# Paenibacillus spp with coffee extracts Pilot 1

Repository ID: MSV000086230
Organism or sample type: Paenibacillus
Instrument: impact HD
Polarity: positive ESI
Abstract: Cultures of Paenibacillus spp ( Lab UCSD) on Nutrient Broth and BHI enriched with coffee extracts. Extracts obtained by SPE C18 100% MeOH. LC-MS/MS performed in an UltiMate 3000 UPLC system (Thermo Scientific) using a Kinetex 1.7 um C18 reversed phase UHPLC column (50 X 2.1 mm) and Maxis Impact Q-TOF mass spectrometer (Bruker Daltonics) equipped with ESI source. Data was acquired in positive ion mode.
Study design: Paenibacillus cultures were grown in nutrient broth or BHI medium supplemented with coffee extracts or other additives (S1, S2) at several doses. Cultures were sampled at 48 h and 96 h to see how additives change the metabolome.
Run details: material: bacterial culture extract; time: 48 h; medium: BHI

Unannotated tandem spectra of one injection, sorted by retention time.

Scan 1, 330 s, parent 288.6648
110.039/100, 223.136/61, 178.109/42, 251.132/30, 116.038/28, 70.026/24, 224.137/9, 138.039/8, 95.026/7, 206.108/6, 252.136/4, 86.060/4, 111.042/4, 234.103/4, 83.023/4, 179.113/3, 233.118/3, 183.126/3

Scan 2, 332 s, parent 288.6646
110.038/100, 223.135/66, 178.110/49, 251.131/32, 116.039/29, 70.026/18, 224.140/11, 206.107/8, 111.042/8, 86.059/7, 138.038/5, 93.010/4, 155.065/4, 107.029/4, 179.113/4, 181.082/3, 183.129/3

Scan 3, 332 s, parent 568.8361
230.094/100, 468.239/25, 231.079/24, 339.191/15, 226.098/13, 86.060/10, 70.024/9, 213.063/9, 133.034/9, 129.072/8, 243.117/8, 155.057/7, 195.067/7, 214.947/6, 553.331/6, 469.246/6, 186.972/6, 211.121/6

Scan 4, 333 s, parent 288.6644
110.039/100, 223.136/46, 178.110/34, 251.132/20, 70.025/19, 116.039/19, 111.041/12, 224.141/9, 86.060/5, 179.114/5, 181.085/5, 252.134/4, 206.108/4, 138.039/4, 95.026/4, 84.045/3, 174.988/3

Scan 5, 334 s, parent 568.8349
230.094/100, 468.239/24, 226.100/18, 231.099/12, 339.188/12, 86.060/8, 231.077/8, 213.066/8, 567.317/7, 110.040/6, 356.210/6, 195.065/6, 221.895/6, 567.286/5, 566.387/5, 128.927/5, 311.242/5, 565.334/5

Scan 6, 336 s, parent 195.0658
138.038/100, 110.038/25, 195.065/21, 123.012/20, 83.023/7, 109.006/7, 98.025/5, 154.046/5, 70.025/4

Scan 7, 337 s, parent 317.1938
317.193/100, 70.025/14, 315.167/5, 200.132/5

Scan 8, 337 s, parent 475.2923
251.030/100, 307.096/92, 363.162/59, 364.163/17, 252.033/14, 308.101/14, 317.195/9, 473.341/6, 183.125/5, 120.049/5, 229.135/4, 419.235/4, 104.961/4, 235.098/4, 325.105/3, 181.060/3, 254.972/3

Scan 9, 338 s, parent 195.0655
138.038/100, 110.039/29, 195.065/27, 123.012/17, 83.024/8, 109.007/7, 70.026/5, 98.024/4, 154.047/4

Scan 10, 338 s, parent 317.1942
317.194/100, 272.120/11, 315.169/7, 84.044/5, 213.069/4

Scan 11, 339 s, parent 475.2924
251.030/100, 307.097/88, 363.161/54, 252.032/19, 364.166/13, 308.099/12, 317.192/7, 104.961/5, 269.040/4, 420.233/4

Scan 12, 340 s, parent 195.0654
138.037/100, 110.039/30, 195.066/22, 123.012/16, 109.008/7, 83.024/6, 98.026/5, 154.050/5, 70.026/4, 139.041/3

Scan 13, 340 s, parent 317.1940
317.193/100, 272.117/10, 213.066/8, 110.039/6, 201.131/5

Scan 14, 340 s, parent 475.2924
251.029/100, 307.096/76, 363.162/56, 364.166/15, 308.098/15, 252.033/13, 419.232/3

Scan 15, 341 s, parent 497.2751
497.274/100, 441.207/43, 442.218/10, 385.142/6, 86.059/5, 317.192/4, 110.042/3, 186.972/3

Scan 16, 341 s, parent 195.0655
138.037/100, 110.040/27, 195.065/25, 123.012/17, 83.023/7, 154.046/6, 98.025/5, 139.040/4, 109.007/4

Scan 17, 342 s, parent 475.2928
251.029/100, 307.096/76, 363.162/49, 252.032/20, 308.100/14, 364.166/11, 147.088/4, 419.226/3

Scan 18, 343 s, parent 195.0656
138.037/100, 110.039/28, 195.065/26, 123.012/18, 83.023/6, 109.008/6, 154.046/6, 98.026/5, 139.040/4

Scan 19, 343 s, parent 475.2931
251.030/100, 307.096/78, 363.161/47, 308.102/15, 364.165/14, 252.034/13, 104.959/4, 229.136/3, 172.956/3, 365.166/3

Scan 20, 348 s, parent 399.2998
399.299/100, 331.208/10, 136.048/6, 244.113/3

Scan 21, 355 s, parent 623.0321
540.004/100, 623.032/74, 477.984/41, 558.015/28, 393.961/26, 475.989/22, 455.981/22, 415.965/16, 413.970/13, 331.943/12, 541.006/10, 351.950/10, 289.931/7, 457.978/6, 478.981/6, 290.915/6, 287.932/5, 329.945/5

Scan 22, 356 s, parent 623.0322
540.003/100, 623.031/70, 477.984/34, 558.013/33, 393.963/24, 475.989/23, 455.982/21, 331.942/13, 413.972/13, 415.965/12, 351.949/10, 541.005/8, 289.928/7, 290.913/6, 373.953/5, 329.947/5, 457.979/5, 269.922/4

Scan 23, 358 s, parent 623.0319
540.005/100, 623.032/80, 477.985/41, 558.014/32, 475.988/23, 393.963/23, 455.981/22, 415.964/14, 413.970/14, 351.950/11, 331.940/10, 541.009/10, 457.977/7, 289.931/7, 353.943/6, 416.952/5, 373.952/5, 329.946/5

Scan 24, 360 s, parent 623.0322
540.003/100, 623.031/75, 477.984/37, 558.014/29, 475.990/22, 393.962/21, 455.982/18, 331.942/17, 413.969/15, 415.966/13, 541.006/10, 351.951/9, 289.929/8, 353.948/6, 291.925/5, 457.979/5, 290.913/5, 125.961/4

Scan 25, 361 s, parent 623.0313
540.003/100, 623.031/70, 477.984/41, 558.014/30, 393.961/23, 455.981/20, 475.989/20, 413.970/15, 331.941/15, 415.965/13, 541.004/10, 351.950/9, 457.977/8, 289.930/6, 373.955/6, 353.946/6, 291.923/5, 269.920/5

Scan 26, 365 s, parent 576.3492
223.136/100, 251.133/75, 211.124/73, 183.126/63, 110.039/52, 326.194/28, 224.139/27, 178.109/22, 212.125/15, 229.137/15, 461.275/15, 116.039/12, 138.040/12, 252.138/10, 123.087/9, 70.026/8, 576.351/7, 136.047/6

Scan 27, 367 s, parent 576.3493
251.134/100, 223.137/87, 183.126/75, 211.125/62, 110.039/43, 326.193/19, 252.138/17, 178.109/17, 116.038/15, 229.134/15, 224.139/13, 212.124/12, 184.130/11, 461.278/10, 327.195/9, 138.037/9, 519.279/6, 70.025/5

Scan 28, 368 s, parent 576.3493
223.137/100, 183.125/90, 251.134/86, 211.124/74, 110.040/32, 326.194/26, 116.038/22, 229.135/21, 178.108/18, 212.126/17, 224.136/14, 184.131/13, 252.136/11, 576.345/11, 345.230/10, 461.278/10, 138.039/8, 573.524/7

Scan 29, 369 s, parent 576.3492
223.135/100, 251.132/79, 211.123/76, 183.126/58, 110.038/45, 326.195/39, 301.197/31, 224.138/21, 178.109/19, 116.040/18, 461.283/14, 229.136/14, 252.137/13, 138.039/9, 576.352/9, 573.538/8, 212.126/8, 70.028/6

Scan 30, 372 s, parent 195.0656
138.038/100, 110.039/27, 195.066/20, 123.012/17, 83.024/11, 109.007/7, 154.048/5, 98.026/3

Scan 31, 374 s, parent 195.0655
138.038/100, 110.039/25, 195.064/24, 123.012/22, 83.023/11, 98.026/6, 70.026/5, 109.008/4, 154.046/3

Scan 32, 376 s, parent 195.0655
138.038/100, 195.065/31, 110.038/24, 123.012/16, 83.023/9, 98.025/6, 69.005/4, 154.047/3

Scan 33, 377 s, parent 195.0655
138.038/100, 195.065/30, 110.039/22, 123.012/18, 83.024/11, 109.008/7, 154.047/6, 98.027/4

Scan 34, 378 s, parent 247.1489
124.056/100, 148.059/29, 154.047/11, 107.027/8, 125.061/6, 165.091/6, 98.025/5, 149.063/5, 83.023/4

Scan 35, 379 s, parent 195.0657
138.038/100, 110.039/28, 195.067/28, 123.012/21, 109.007/8, 83.024/6, 98.026/5, 139.040/4, 124.078/3

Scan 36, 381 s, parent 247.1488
124.057/100, 148.059/23, 120.049/17, 125.059/11, 165.086/9, 107.030/5

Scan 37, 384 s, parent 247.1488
124.057/100, 148.059/31, 107.027/11, 83.025/8, 165.087/7, 154.047/7, 125.057/5, 120.048/5, 149.062/5, 166.094/5

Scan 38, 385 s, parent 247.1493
124.056/100, 148.059/22, 120.049/10, 107.027/10, 83.023/7, 165.086/7, 125.060/7, 189.089/5, 98.027/5

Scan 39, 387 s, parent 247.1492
124.056/100, 148.060/32, 107.029/13, 125.058/7, 120.050/6, 83.022/6, 165.087/5

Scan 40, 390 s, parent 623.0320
540.004/100, 623.031/66, 477.983/39, 558.014/32, 393.961/26, 475.990/23, 455.982/20, 413.969/18, 415.965/15, 541.006/12, 331.942/11, 289.930/11, 351.949/10, 457.976/7, 287.932/6, 291.926/6, 353.945/6, 373.959/6

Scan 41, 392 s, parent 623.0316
540.004/100, 623.032/70, 477.985/38, 558.013/32, 475.989/24, 393.962/23, 455.980/22, 415.964/17, 413.971/16, 331.943/14, 289.928/11, 541.004/10, 351.951/9, 457.981/7, 373.957/6, 353.943/5, 287.931/5, 269.922/5

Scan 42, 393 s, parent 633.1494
633.150/100, 329.231/16, 330.235/6, 214.946/4, 73.009/4, 90.941/3, 172.955/3, 284.997/3, 356.063/3, 200.928/3, 186.974/3, 128.921/3, 631.336/3, 185.867/3, 188.943/3

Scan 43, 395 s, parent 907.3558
907.355/100, 515.190/1

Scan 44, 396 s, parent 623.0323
540.003/100, 623.032/75, 558.016/43, 477.985/41, 393.960/29, 455.981/22, 475.988/20, 331.941/17, 413.969/16, 415.966/16, 289.929/10, 541.005/10, 351.949/10, 287.931/8, 247.916/7, 457.977/7, 620.409/7, 311.936/7

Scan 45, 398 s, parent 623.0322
540.004/100, 623.033/75, 477.985/37, 558.016/33, 475.990/24, 393.962/22, 455.982/19, 331.942/18, 415.965/18, 413.969/17, 620.409/14, 541.006/10, 351.949/10, 620.913/9, 329.946/8, 353.945/8, 269.921/7, 289.926/7

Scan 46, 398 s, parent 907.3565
907.356/100, 515.192/1

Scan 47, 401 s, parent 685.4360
685.437/100, 519.257/3, 616.579/1, 134.977/1, 230.096/1, 243.115/1, 186.968/1, 176.040/1, 254.959/1

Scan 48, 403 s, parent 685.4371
685.438/100, 519.258/3, 214.949/2, 228.964/2, 230.093/2, 243.117/1, 184.865/1, 356.206/1, 683.434/1, 329.231/1

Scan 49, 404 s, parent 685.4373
685.438/100, 184.862/2, 243.118/2, 356.209/1, 214.948/1, 172.954/1, 228.962/1, 519.265/1, 254.965/1, 520.267/1, 211.122/1, 682.486/1, 104.958/1, 627.536/1

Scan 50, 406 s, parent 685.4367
685.436/100, 519.255/2, 520.264/1, 243.114/1, 244.939/1, 184.866/1, 254.962/1, 268.986/1, 242.092/1, 683.369/1

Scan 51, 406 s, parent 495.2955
495.295/100, 413.255/8, 184.866/5, 104.961/4, 414.262/4, 123.010/3, 174.029/3, 107.936/3, 493.236/3

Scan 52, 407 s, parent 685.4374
685.438/100, 230.092/3, 519.253/2, 228.962/1, 184.866/1, 172.956/1, 243.120/1, 356.209/1, 254.965/1, 683.364/1, 186.969/1, 210.027/1, 104.962/1

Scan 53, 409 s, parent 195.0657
138.038/100, 195.066/25, 110.039/23, 123.013/13

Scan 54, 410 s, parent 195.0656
138.037/100, 110.039/25, 195.065/22, 123.011/15, 139.041/8, 69.005/3, 83.023/3, 109.008/3

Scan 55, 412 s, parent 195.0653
138.037/100, 195.065/36, 110.038/24, 123.011/12, 83.023/11, 139.040/9, 154.046/4, 109.011/4

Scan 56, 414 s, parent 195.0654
138.038/100, 110.039/33, 195.065/30, 123.012/20, 154.048/7, 98.025/5, 83.022/4, 109.006/3, 139.041/3

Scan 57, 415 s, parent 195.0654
138.038/100, 110.039/28, 195.065/21, 123.011/21, 109.007/9, 139.042/6, 83.023/5

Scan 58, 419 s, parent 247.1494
124.056/100, 148.058/30, 125.059/13, 107.028/9, 165.091/8, 83.022/4

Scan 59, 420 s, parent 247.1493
124.056/100, 148.060/22, 107.027/15, 125.059/8, 120.050/6, 83.022/5, 165.088/5, 154.040/3

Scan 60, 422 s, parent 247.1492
124.056/100, 148.060/25, 125.059/11, 107.027/6, 83.023/4, 165.089/4
